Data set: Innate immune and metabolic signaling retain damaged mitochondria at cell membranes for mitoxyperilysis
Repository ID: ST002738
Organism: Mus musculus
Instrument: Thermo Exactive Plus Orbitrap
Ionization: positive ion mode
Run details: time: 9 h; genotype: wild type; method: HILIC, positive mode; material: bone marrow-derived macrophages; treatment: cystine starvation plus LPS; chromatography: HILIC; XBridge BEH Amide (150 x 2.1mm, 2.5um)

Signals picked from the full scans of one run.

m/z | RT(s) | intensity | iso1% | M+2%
816.5885 | 968 | 1.5e6 | - | -
423.0304 | 968 | 1.1e6 | - | -
669.0387 | 968 | 1.0e6 | - | -
281.0532 | 968 | 9.6e5 | - | -
587.0364 | 968 | 8.5e5 | - | -
898.5908 | 968 | 8.4e5 | - | -
67.9351 | 968 | 6.9e5 | - | -
729.0973 | 968 | 6.2e5 | - | -
633.0604 | 968 | 4.6e5 | - | -
425.0275 | 968 | 4.0e5 | - | -
589.0335 | 968 | 3.9e5 | - | -
507.0309 | 968 | 3.9e5 | - | -
479.0127 | 968 | 3.4e5 | - | -
837.6944 | 970 | 2.6e6 | 101 | -
659.6190 | 970 | 2.2e6 | 44 | -
782.6222 | 970 | 2.1e6 | - | -
445.1945 | 970 | 1.9e6 | - | -
261.1968 | 970 | 1.5e6 | - | -
577.6164 | 970 | 1.4e6 | 38 | -
324.0953 | 970 | 1.1e6 | - | -
261.0405 | 970 | 9.2e5 | - | -
433.0592 | 970 | 9.0e5 | - | -
279.0974 | 970 | 8.5e5 | - | -
259.0720 | 970 | 7.1e5 | - | -
261.1298 | 970 | 6.5e5 | - | -
351.0562 | 970 | 5.6e5 | - | -
283.1927 | 970 | 4.0e5 | - | -
227.1249 | 970 | 3.0e5 | - | -
454.1108 | 972 | 2.2e6 | - | -
536.1143 | 972 | 2.1e6 | - | -
618.6172 | 972 | 1.9e6 | 46 | -
341.0275 | 972 | 1.2e6 | - | -
99.0913 | 972 | 1.0e6 | - | -
366.0701 | 972 | 9.2e5 | - | -
536.6158 | 972 | 6.2e5 | - | -
125.9354 | 972 | 6.1e5 | - | -
131.1177 | 972 | 5.0e5 | - | -
693.5841 | 975 | 1.7e6 | - | -
652.5835 | 975 | 1.3e6 | - | -
505.0339 | 975 | 1.1e6 | - | -
282.1418 | 975 | 6.0e5 | - | -
833.0441 | 975 | 4.3e5 | - | -
211.1050 | 977 | 6.6e5 | - | -
104.9638 | 977 | 4.1e5 | - | -
148.0343 | 977 | 3.5e5 | - | -
246.9505 | 979 | 2.4e6 | - | -
326.9561 | 979 | 1.3e6 | - | -
140.0681 | 979 | 1.3e6 | - | -
146.0187 | 979 | 1.3e6 | - | -
233.0867 | 979 | 1.2e6 | - | -
871.9947 | 979 | 1.1e6 | - | -
315.0895 | 979 | 7.3e5 | - | -
397.0924 | 979 | 6.6e5 | - | -
819.9761 | 979 | 5.4e5 | - | -
872.4957 | 979 | 5.3e5 | - | -
561.0981 | 979 | 5.0e5 | - | -
524.9623 | 979 | 3.9e5 | - | -
105.0210 | 979 | 3.7e5 | - | -
309.2029 | 979 | 3.1e5 | - | -
442.9589 | 979 | 3.0e5 | - | -
606.9650 | 979 | 3.0e5 | - | -
627.0751 | 979 | 2.9e5 | - | -
326.0553 | 979 | 2.6e5 | - | -
98.0335 | 979 | 2.4e5 | - | -
359.9590 | 979 | 2.3e5 | - | -
441.2964 | 981 | 1.8e6 | - | -
830.9937 | 981 | 1.1e6 | 51 | -
664.9967 | 981 | 1.0e6 | 25 | 83
707.9888 | 981 | 6.9e5 | 51 | -
366.1957 | 981 | 5.8e5 | - | -
299.0637 | 981 | 3.9e5 | - | -
162.9507 | 981 | 3.2e5 | - | -
770.9687 | 981 | 2.9e5 | - | -
185.0882 | 981 | 2.4e5 | - | -
185.1402 | 981 | 2.2e5 | - | -
404.0828 | 981 | 2.1e5 | - | -
269.1211 | 981 | 1.8e5 | - | -
223.1301 | 981 | 1.8e5 | - | -
748.9899 | 984 | 9.7e5 | 37 | -
574.9620 | 984 | 8.5e5 | - | -
268.8815 | 984 | 7.6e5 | - | -
491.0960 | 984 | 4.1e5 | - | -
305.1076 | 984 | 4.0e5 | - | -
526.9630 | 984 | 3.2e5 | - | -
688.9663 | 984 | 3.1e5 | - | -
268.9477 | 984 | 2.9e5 | - | -
90.6390 | 984 | 2.5e5 | - | -
432.7657 | 984 | 2.2e5 | - | -
199.0010 | 984 | 2.0e5 | - | -
76.4788 | 984 | 1.8e5 | - | -
105.9966 | 984 | 1.8e5 | - | -
219.0713 | 986 | 2.2e6 | - | -
383.0769 | 986 | 1.8e6 | - | -
301.0739 | 986 | 1.7e6 | - | -
818.9734 | 986 | 1.6e6 | - | -
736.9706 | 986 | 1.6e6 | 23 | 31
547.0837 | 986 | 1.4e6 | - | -
106.9964 | 986 | 1.0e6 | - | -
465.0803 | 986 | 8.6e5 | - | -
656.9645 | 986 | 7.2e5 | - | -
790.9919 | 986 | 5.4e5 | - | -
677.9744 | 986 | 5.1e5 | - | -
327.0896 | 986 | 4.7e5 | - | -
836.0081 | 986 | 4.5e5 | - | -
357.1057 | 986 | 4.2e5 | - | -
872.9957 | 986 | 3.9e5 | 55 | -
409.0923 | 986 | 3.9e5 | - | -
655.1013 | 986 | 3.9e5 | - | -
395.0793 | 986 | 3.2e5 | - | -
253.9738 | 986 | 3.0e5 | - | -
313.0762 | 986 | 2.9e5 | - | -
772.9702 | 986 | 2.2e5 | - | -
585.9857 | 986 | 1.9e5 | - | -
829.0016 | 988 | 8.0e5 | - | -
91.6217 | 988 | 6.7e5 | - | -
89.0596 | 988 | 5.1e5 | - | -
235.0784 | 988 | 5.0e5 | - | -
263.1361 | 988 | 4.5e5 | - | -
509.1064 | 988 | 4.4e5 | - | -
673.1113 | 988 | 3.7e5 | - | -
573.0982 | 988 | 3.3e5 | - | -
501.9949 | 988 | 2.6e5 | - | -
804.0206 | 988 | 2.1e5 | - | -
345.1001 | 990 | 1.2e6 | - | -
263.0974 | 990 | 8.2e5 | - | -
820.9696 | 990 | 6.1e5 | - | -
290.1082 | 990 | 5.8e5 | - | -
268.1262 | 990 | 5.7e5 | - | -
257.0536 | 990 | 5.6e5 | - | -
427.1032 | 990 | 5.4e5 | - | -
454.1143 | 990 | 4.7e5 | - | -
468.1301 | 990 | 4.3e5 | - | -
386.1264 | 990 | 4.1e5 | - | -
282.1420 | 990 | 3.9e5 | - | -
591.1093 | 990 | 3.9e5 | - | -
269.0428 | 990 | 3.6e5 | - | -
491.9659 | 990 | 3.4e5 | - | -
271.9723 | 990 | 3.4e5 | - | -
268.9534 | 990 | 3.1e5 | - | -
299.0083 | 990 | 2.8e5 | - | -
185.1422 | 990 | 2.5e5 | - | -
280.9533 | 990 | 2.4e5 | - | -
626.9871 | 990 | 2.2e5 | - | -
791.4935 | 990 | 2.1e5 | - | -
714.1373 | 990 | 2.1e5 | - | -
167.1541 | 990 | 2.0e5 | - | -
419.9914 | 990 | 2.0e5 | - | -
885.0208 | 993 | 2.2e6 | 15 | -
885.5224 | 993 | 7.0e5 | - | -
307.2234 | 993 | 5.3e5 | - | -
639.0130 | 993 | 4.8e5 | - | -
227.0997 | 993 | 3.6e5 | - | -
877.5117 | 993 | 3.1e5 | - | -
199.0939 | 993 | 2.8e5 | - | -
608.9905 | 993 | 2.6e5 | - | -
90.6390 | 993 | 2.5e5 | - | -
456.3158 | 993 | 2.4e5 | - | -
82.9448 | 995 | 6.8e5 | - | -
331.0843 | 995 | 5.9e5 | - | -
249.0816 | 995 | 5.6e5 | - | -
239.1613 | 995 | 3.9e5 | - | -
237.1456 | 995 | 2.3e5 | - | -
269.1140 | 997 | 7.9e5 | - | -
600.0177 | 997 | 6.2e5 | - | -
185.1810 | 997 | 5.6e5 | - | -
672.0041 | 997 | 2.8e5 | - | -
800.9794 | 997 | 2.2e5 | - | -
841.9799 | 997 | 2.1e5 | - | -
146.0187 | 1000 | 1.5e6 | - | -
790.4924 | 1000 | 4.8e5 | - | -
754.0051 | 1000 | 3.0e5 | - | -
269.0443 | 1000 | 2.8e5 | - | -
362.9562 | 1000 | 2.3e5 | - | -
515.3172 | 1000 | 2.2e5 | - | -
251.1247 | 1000 | 2.1e5 | - | -
226.9875 | 1000 | 1.9e5 | - | -
679.5128 | 1002 | 1.5e6 | - | -
638.5119 | 1002 | 8.6e5 | - | -
336.9850 | 1002 | 8.3e5 | - | -
867.5147 | 1002 | 4.7e5 | - | -
759.9772 | 1002 | 4.0e5 | - | -
413.2655 | 1002 | 2.8e5 | - | -
554.9716 | 1002 | 2.8e5 | - | -
713.0044 | 1002 | 2.1e5 | - | -
399.9991 | 1004 | 2.4e6 | - | -
646.0074 | 1004 | 2.2e6 | 14 | -
74.0963 | 1004 | 1.6e6 | - | -
728.0097 | 1004 | 1.4e6 | - | -
810.0130 | 1004 | 1.2e6 | 26 | -
463.0701 | 1004 | 9.3e5 | - | -
426.2170 | 1004 | 7.2e5 | - | -
892.0149 | 1004 | 6.8e5 | - | -
169.9856 | 1004 | 6.5e5 | - | -
172.9795 | 1004 | 6.4e5 | - | -
826.5150 | 1004 | 5.5e5 | 66 | -
333.9908 | 1004 | 5.4e5 | - | -
744.5125 | 1004 | 5.2e5 | - | -
299.0638 | 1004 | 4.7e5 | - | -
785.5131 | 1004 | 4.5e5 | - | -
104.9638 | 1004 | 4.5e5 | - | -
545.0736 | 1004 | 4.3e5 | - | -
627.0751 | 1004 | 3.9e5 | - | -
381.0668 | 1004 | 3.9e5 | - | -
579.9997 | 1004 | 3.8e5 | - | -
195.0990 | 1004 | 3.8e5 | - | -
497.9975 | 1004 | 3.0e5 | - | -
301.1402 | 1004 | 2.9e5 | - | -
84.1235 | 1004 | 2.6e5 | - | -
284.9713 | 1004 | 2.1e5 | - | -
678.4756 | 1004 | 2.1e5 | - | -
693.0266 | 1004 | 1.9e5 | - | -
662.0017 | 1004 | 1.9e5 | - | -
608.9651 | 1004 | 1.9e5 | - | -
107.0701 | 1006 | 1.1e6 | - | -
407.1448 | 1006 | 6.3e5 | - | -
749.4909 | 1006 | 3.6e5 | 59 | -
655.9706 | 1006 | 3.4e5 | - | -
703.5108 | 1006 | 2.8e5 | - | -
667.4882 | 1006 | 2.6e5 | - | -
90.6390 | 1006 | 2.5e5 | - | -
748.0021 | 1006 | 2.2e5 | - | -
514.6962 | 1006 | 2.0e5 | - | -
444.9589 | 1006 | 1.9e5 | - | -
365.1923 | 1009 | 2.3e6 | - | -
244.0786 | 1009 | 2.0e6 | - | -
354.0762 | 1009 | 1.6e6 | - | -
436.0793 | 1009 | 1.0e6 | - | -
296.9924 | 1009 | 8.5e5 | - | -
518.0824 | 1009 | 7.0e5 | - | -
600.0856 | 1009 | 6.4e5 | - | -
543.0024 | 1009 | 5.1e5 | - | -
597.5111 | 1009 | 3.5e5 | - | -
255.9857 | 1009 | 3.3e5 | - | -
460.9990 | 1009 | 3.2e5 | - | -
409.9626 | 1009 | 3.0e5 | - | -
556.0327 | 1009 | 2.9e5 | - | -
625.0038 | 1009 | 2.9e5 | - | -
335.0939 | 1009 | 2.5e5 | - | -
584.0277 | 1009 | 2.2e5 | - | -
637.4760 | 1009 | 2.2e5 | - | -
411.9585 | 1009 | 2.1e5 | - | -
523.9656 | 1009 | 1.9e5 | - | -
803.5194 | 1011 | 7.0e5 | - | -
64.0159 | 1011 | 5.8e5 | - | -
872.9943 | 1011 | 4.5e5 | - | -
682.0865 | 1011 | 4.2e5 | - | -
524.9623 | 1011 | 3.4e5 | - | -
278.9533 | 1011 | 3.0e5 | - | -
245.9568 | 1011 | 3.0e5 | - | -
354.0082 | 1011 | 2.6e5 | - | -
417.9793 | 1011 | 2.5e5 | - | -
518.0144 | 1013 | 8.0e5 | - | -
128.9533 | 1013 | 3.5e5 | - | -
380.0270 | 1016 | 1.7e6 | - | -
816.5290 | 1016 | 8.2e5 | - | -
331.0844 | 1016 | 7.0e5 | - | -
249.0816 | 1016 | 6.3e5 | - | -
216.0215 | 1016 | 5.2e5 | - | -
455.3121 | 1016 | 4.6e5 | - | -
105.0204 | 1016 | 4.6e5 | - | -
626.0354 | 1018 | 2.2e6 | 16 | -
708.0376 | 1018 | 1.8e6 | 19 | -
369.0722 | 1018 | 1.5e6 | - | -
790.0408 | 1018 | 1.4e6 | - | -
872.0428 | 1018 | 1.2e6 | 16 | -
533.0791 | 1018 | 8.0e5 | - | -
775.5263 | 1018 | 4.8e5 | - | -
898.5317 | 1018 | 4.2e5 | - | -
129.0520 | 1018 | 3.6e5 | - | -
734.5258 | 1018 | 3.3e5 | - | -
365.0163 | 1018 | 1.8e5 | - | -
615.0802 | 1020 | 8.1e5 | - | -
176.0295 | 1020 | 6.3e5 | - | -
287.0695 | 1020 | 6.1e5 | - | -
268.1262 | 1020 | 5.0e5 | - | -
451.0753 | 1020 | 4.3e5 | - | -
697.0832 | 1020 | 3.4e5 | - | -
440.1203 | 1020 | 2.8e5 | - | -
305.1075 | 1020 | 2.6e5 | - | -
702.5113 | 1020 | 2.4e5 | - | -
663.9874 | 1020 | 2.1e5 | - | -
564.1451 | 1022 | 2.6e6 | - | -
728.1502 | 1022 | 2.6e6 | - | -
714.5353 | 1022 | 1.9e6 | 45 | -
873.0634 | 1022 | 1.8e6 | - | -
838.0400 | 1022 | 1.8e6 | - | -
155.0556 | 1022 | 1.8e6 | - | -
791.0604 | 1022 | 1.8e6 | 55 | -
673.5335 | 1022 | 1.7e6 | 47 | -
879.0423 | 1022 | 1.7e6 | - | -
177.0375 | 1022 | 1.7e6 | - | -
137.0451 | 1022 | 1.5e6 | - | -
756.0376 | 1022 | 1.4e6 | - | -
460.1607 | 1022 | 1.3e6 | - | -
709.0580 | 1022 | 1.0e6 | - | -
632.5330 | 1022 | 1.0e6 | - | -
810.1531 | 1022 | 9.9e5 | - | -
717.1952 | 1022 | 8.6e5 | - | -
832.5640 | 1022 | 8.0e5 | - | -
799.1980 | 1022 | 7.7e5 | - | -
750.5600 | 1022 | 7.4e5 | - | -
635.1932 | 1022 | 6.7e5 | - | -
873.5650 | 1022 | 6.3e5 | - | -
826.5849 | 1022 | 6.3e5 | - | -
785.5830 | 1022 | 5.6e5 | - | -
341.0431 | 1022 | 5.2e5 | - | -
562.0103 | 1022 | 4.1e5 | - | -
90.0549 | 1022 | 3.8e5 | - | -
316.0015 | 1022 | 3.5e5 | - | -
620.5054 | 1022 | 3.2e5 | - | -
112.0367 | 1022 | 3.2e5 | - | -
330.0881 | 1022 | 3.2e5 | - | -
591.5322 | 1022 | 2.8e5 | - | -
480.0077 | 1022 | 2.8e5 | - | -
394.2998 | 1022 | 2.1e5 | - | -
337.1447 | 1024 | 1.4e6 | 36 | -
322.1864 | 1024 | 6.4e5 | - | -
644.0131 | 1024 | 3.8e5 | - | -
726.0153 | 1024 | 3.3e5 | - | -
133.0737 | 1024 | 3.1e5 | - | -
157.9745 | 1024 | 3.0e5 | - | -
713.5012 | 1024 | 2.9e5 | - | -
633.0345 | 1024 | 2.8e5 | - | -
423.0459 | 1024 | 2.7e5 | - | -
263.0733 | 1024 | 2.3e5 | - | -
866.5163 | 1024 | 2.3e5 | - | -
544.4831 | 1024 | 2.2e5 | - | -
98.5119 | 1024 | 2.2e5 | - | -
154.0082 | 1024 | 1.8e5 | - | -
154.9771 | 1024 | 1.8e5 | - | -
269.1602 | 1027 | 8.8e5 | - | -
419.1480 | 1027 | 7.8e5 | - | -
291.1420 | 1027 | 5.0e5 | - | -
213.1458 | 1027 | 4.7e5 | - | -
335.0940 | 1027 | 2.9e5 | - | -
349.1201 | 1027 | 2.4e5 | - | -
104.9811 | 1027 | 2.0e5 | - | -
185.1430 | 1027 | 2.0e5 | - | -
583.9974 | 1027 | 2.0e5 | - | -
162.1122 | 1029 | 2.5e6 | - | -
266.0967 | 1029 | 2.1e6 | - | -
125.0208 | 1029 | 1.4e6 | - | -
91.6219 | 1029 | 7.2e5 | - | -
268.8833 | 1029 | 6.6e5 | - | -
430.1027 | 1029 | 6.0e5 | - | -
348.0996 | 1029 | 4.5e5 | - | -
420.1471 | 1029 | 4.4e5 | - | -
185.0493 | 1029 | 4.4e5 | - | -
666.1559 | 1029 | 3.5e5 | - | -
330.0639 | 1029 | 3.5e5 | - | -
597.5110 | 1029 | 2.9e5 | - | -
82.0262 | 1029 | 2.7e5 | - | -
827.9922 | 1029 | 2.6e5 | - | -
433.2408 | 1029 | 2.2e5 | - | -
187.0632 | 1029 | 2.0e5 | - | -
107.0701 | 1031 | 1.5e6 | - | -
189.1343 | 1031 | 8.6e5 | - | -
600.0173 | 1031 | 6.7e5 | - | -
185.1815 | 1031 | 5.4e5 | - | -
877.0100 | 1031 | 3.7e5 | - | -
187.0619 | 1031 | 3.3e5 | - | -
749.9898 | 1031 | 3.1e5 | - | -
84.1234 | 1031 | 2.3e5 | - | -
265.1402 | 1031 | 2.1e5 | - | -
682.0187 | 1033 | 5.6e5 | - | -
718.9760 | 1033 | 5.2e5 | - | -
140.0429 | 1033 | 4.5e5 | - | -
529.0226 | 1033 | 3.3e5 | - | -
279.9696 | 1033 | 2.5e5 | - | -
211.1162 | 1033 | 2.3e5 | - | -
443.9755 | 1033 | 2.0e5 | - | -
162.0248 | 1036 | 1.6e6 | - | -
326.0301 | 1036 | 1.0e6 | - | -
221.0504 | 1036 | 6.9e5 | - | -
303.0530 | 1036 | 6.6e5 | - | -
572.0390 | 1036 | 6.3e5 | - | -
549.0627 | 1036 | 5.0e5 | - | -
631.0643 | 1036 | 4.1e5 | - | -
244.0274 | 1036 | 3.9e5 | - | -
490.0363 | 1036 | 3.8e5 | - | -
832.0359 | 1036 | 3.6e5 | - | -
736.0444 | 1036 | 3.3e5 | - | -
408.0332 | 1036 | 2.8e5 | - | -
237.1093 | 1036 | 1.8e5 | - | -
333.0635 | 1038 | 1.5e6 | - | -
831.5340 | 1038 | 1.3e6 | - | -
251.0608 | 1038 | 1.2e6 | - | -
872.5346 | 1038 | 9.0e5 | 57 | -
790.5318 | 1038 | 7.9e5 | - | -
661.0747 | 1038 | 7.5e5 | - | -
269.1127 | 1038 | 7.2e5 | - | -
749.5300 | 1038 | 7.1e5 | 54 | -
579.0725 | 1038 | 6.9e5 | - | -
442.2998 | 1038 | 6.5e5 | - | -
166.0837 | 1038 | 4.7e5 | - | -
385.0560 | 1038 | 4.3e5 | - | -
146.0923 | 1038 | 3.4e5 | - | -
199.0688 | 1038 | 3.3e5 | - | -
271.1871 | 1038 | 3.1e5 | - | -
654.0418 | 1038 | 3.0e5 | - | -
